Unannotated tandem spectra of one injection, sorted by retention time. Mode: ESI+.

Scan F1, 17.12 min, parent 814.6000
peak 756.4456 I=44
peak 629.4685 I=100
peak 628.5040 I=20
peak 627.5178 I=13
peak 183.9318 I=1

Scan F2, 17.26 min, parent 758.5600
peak 185.9879 I=10
peak 184.9825 I=29
peak 183.9743 I=100

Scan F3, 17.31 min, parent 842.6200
peak 820.5839 I=2
peak 807.7089 I=3
peak 805.6010 I=29
peak 804.5342 I=100
peak 784.5320 I=69
peak 783.5786 I=10
peak 782.6378 I=7
peak 745.5421 I=6
peak 723.6575 I=3
peak 680.6382 I=6
peak 660.6467 I=2
peak 659.4901 I=3
peak 502.3831 I=5
peak 464.3218 I=3

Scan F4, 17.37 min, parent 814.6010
peak 779.5372 I=1
peak 756.4651 I=74
peak 755.5156 I=4
peak 754.4225 I=1
peak 674.5505 I=3
peak 673.4108 I=9
peak 629.4694 I=100
peak 628.5598 I=16
peak 627.5161 I=10
peak 503.3092 I=2
peak 502.2795 I=4
peak 342.3008 I=1
peak 184.0612 I=3

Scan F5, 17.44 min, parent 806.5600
peak 747.3834 I=35
peak 746.4282 I=100
peak 745.5232 I=11
peak 623.4014 I=6
peak 622.4260 I=18
peak 621.4490 I=3
peak 184.0068 I=43

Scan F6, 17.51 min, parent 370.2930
peak 339.3418 I=12
peak 274.2442 I=5
peak 244.2163 I=4
peak 243.3037 I=6
peak 233.2834 I=4
peak 217.2385 I=10
peak 199.0620 I=27
peak 161.1647 I=4
peak 154.0870 I=37
peak 147.0606 I=4
peak 135.0864 I=4
peak 123.0811 I=100
peak 95.0334 I=4
peak 81.0291 I=11

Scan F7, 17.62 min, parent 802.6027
peak 619.5302 I=17
peak 619.4653 I=15
peak 480.9711 I=5
peak 464.1744 I=7
peak 445.3982 I=6
peak 211.0544 I=5
peak 184.0727 I=100
peak 146.9811 I=7

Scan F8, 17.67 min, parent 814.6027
peak 796.5602 I=5
peak 673.5184 I=4
peak 629.5471 I=47
peak 491.4352 I=3
peak 467.3856 I=4
peak 343.3123 I=3
peak 342.3078 I=11
peak 341.3057 I=9
peak 184.0730 I=100
peak 133.1014 I=3
peak 121.1014 I=4
peak 109.1008 I=4
peak 95.0854 I=8
peak 93.0698 I=3

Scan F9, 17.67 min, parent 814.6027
peak 797.5640 I=2
peak 796.4709 I=3
peak 756.4628 I=100
peak 755.5931 I=5
peak 673.4503 I=10
peak 630.1099 I=1
peak 629.4824 I=95
peak 628.5266 I=11
peak 627.5298 I=5
peak 184.0921 I=4

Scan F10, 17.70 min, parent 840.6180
peak 823.5364 I=11
peak 822.8419 I=9
peak 808.6464 I=10
peak 804.6777 I=11
peak 782.5678 I=95
peak 781.4695 I=57
peak 780.4651 I=32
peak 779.5367 I=9
peak 721.4648 I=15
peak 720.5318 I=54
peak 655.5132 I=100
peak 654.7357 I=16
peak 653.4559 I=10
peak 184.1007 I=10

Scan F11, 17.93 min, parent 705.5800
peak 687.5605 I=9
peak 686.5000 I=3
peak 186.1210 I=11
peak 185.0396 I=29
peak 184.0411 I=100

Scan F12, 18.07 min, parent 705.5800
peak 186.0771 I=12
peak 185.0764 I=26
peak 184.0728 I=100
peak 124.9994 I=3

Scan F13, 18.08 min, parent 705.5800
peak 687.5684 I=10
peak 686.5822 I=4
peak 186.0218 I=10
peak 185.0348 I=30
peak 184.0316 I=100

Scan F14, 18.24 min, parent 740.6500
peak 722.6470 I=11
peak 721.8889 I=2
peak 710.7941 I=3
peak 599.5137 I=3
peak 186.0504 I=10
peak 185.0166 I=27
peak 184.0297 I=100

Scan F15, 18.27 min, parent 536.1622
peak 415.0356 I=39
peak 359.0277 I=7
peak 355.0688 I=3
peak 344.9754 I=12
peak 341.0170 I=16
peak 326.9649 I=17
peak 299.0608 I=43
peak 281.0504 I=100
peak 225.0424 I=3
peak 223.0632 I=8
peak 221.0839 I=13
peak 167.0551 I=3
peak 149.0445 I=36
peak 147.0653 I=22

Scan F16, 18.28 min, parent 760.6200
peak 701.5533 I=48
peak 577.5615 I=95
peak 555.5790 I=2
peak 537.5688 I=2
peak 186.0772 I=9
peak 185.0764 I=24
peak 184.0728 I=100
peak 146.9814 I=9
peak 124.9994 I=3

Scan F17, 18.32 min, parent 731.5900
peak 237.0790 I=2
peak 186.0771 I=10
peak 185.0763 I=23
peak 184.0726 I=100
peak 124.9991 I=2

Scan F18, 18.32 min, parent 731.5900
peak 713.4830 I=18
peak 682.1077 I=15
peak 237.0864 I=3
peak 185.9488 I=10
peak 184.9738 I=30
peak 183.9958 I=100

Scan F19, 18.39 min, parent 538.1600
peak 417.0337 I=82
peak 346.9733 I=15
peak 343.0149 I=22
peak 328.9627 I=20
peak 301.0584 I=46
peak 300.0620 I=19
peak 299.0606 I=37
peak 283.0479 I=100
peak 282.0509 I=39
peak 281.0506 I=84
peak 221.0838 I=14
peak 151.0413 I=15
peak 149.0445 I=56
peak 147.0653 I=37

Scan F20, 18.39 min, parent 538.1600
peak 521.0029 I=100
peak 505.0152 I=39
peak 504.0911 I=3
peak 301.0479 I=2
peak 299.0540 I=2
peak 283.0071 I=13
peak 282.0137 I=5
peak 280.9928 I=10

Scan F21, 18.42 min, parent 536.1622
peak 503.1043 I=3
peak 415.0353 I=45
peak 359.0276 I=7
peak 344.9753 I=11
peak 341.0168 I=16
peak 326.9646 I=15
peak 299.0606 I=44
peak 281.0503 I=100
peak 225.0424 I=2
peak 223.0631 I=8
peak 221.0838 I=13
peak 167.0551 I=3
peak 149.0444 I=34
peak 147.0652 I=22

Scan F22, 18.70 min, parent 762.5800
peak 188.0818 I=1
peak 187.0807 I=11
peak 186.0772 I=49
peak 185.0764 I=46
peak 184.0728 I=100
peak 127.0037 I=1
peak 124.9994 I=3

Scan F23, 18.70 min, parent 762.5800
peak 499.3661 I=2
peak 498.3842 I=1
peak 188.0438 I=3
peak 187.0065 I=16
peak 185.9832 I=55
peak 184.9828 I=54
peak 183.9977 I=100

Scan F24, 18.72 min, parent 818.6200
peak 800.5369 I=1
peak 781.6802 I=3
peak 780.5638 I=12
peak 760.5109 I=14
peak 759.4203 I=3
peak 656.5391 I=2
peak 633.5378 I=2
peak 532.4126 I=1
peak 183.9968 I=100

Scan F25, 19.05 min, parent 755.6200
peak 755.6181 I=3
peak 186.0771 I=10
peak 185.0763 I=24
peak 184.0728 I=100
peak 124.9994 I=2

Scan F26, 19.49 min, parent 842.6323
peak 832.6040 I=4
peak 824.5288 I=5
peak 807.6755 I=4
peak 790.7418 I=5
peak 784.5257 I=100
peak 783.3541 I=74
peak 775.6197 I=4
peak 702.0542 I=5
peak 701.3388 I=14
peak 657.4682 I=28
peak 656.2413 I=3
peak 528.3941 I=3
peak 458.3222 I=10
peak 184.0042 I=22

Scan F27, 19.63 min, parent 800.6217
peak 782.5626 I=1
peak 770.8256 I=1
peak 768.5050 I=16
peak 742.5185 I=100
peak 740.9271 I=2
peak 676.6146 I=3
peak 520.2639 I=47
peak 502.2419 I=2
peak 464.3786 I=2
peak 462.3441 I=1
peak 185.0989 I=2
peak 184.0083 I=13

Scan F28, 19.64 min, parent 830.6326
peak 771.5546 I=20
peak 684.0809 I=4
peak 647.5593 I=100
peak 646.5480 I=15
peak 642.0432 I=4
peak 505.2023 I=4
peak 504.3424 I=5
peak 470.8843 I=4
peak 390.0462 I=4
peak 318.8748 I=4
peak 185.0778 I=6
peak 184.0727 I=87
peak 146.9812 I=32
peak 124.9987 I=4

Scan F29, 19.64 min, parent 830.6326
peak 812.6353 I=2
peak 795.6563 I=1
peak 794.4232 I=3
peak 790.4320 I=2
peak 772.4723 I=35
peak 771.4418 I=100
peak 770.5072 I=5
peak 647.4796 I=11
peak 645.8157 I=1
peak 505.3398 I=1
peak 504.1660 I=3
peak 502.4441 I=1
peak 407.3476 I=1
peak 184.0634 I=4

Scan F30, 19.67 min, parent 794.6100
peak 736.1580 I=2
peak 735.4126 I=100
peak 611.4522 I=20
peak 184.9846 I=2
peak 184.0079 I=82

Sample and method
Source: Homo sapiens
MS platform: LTQ Velos ETD
This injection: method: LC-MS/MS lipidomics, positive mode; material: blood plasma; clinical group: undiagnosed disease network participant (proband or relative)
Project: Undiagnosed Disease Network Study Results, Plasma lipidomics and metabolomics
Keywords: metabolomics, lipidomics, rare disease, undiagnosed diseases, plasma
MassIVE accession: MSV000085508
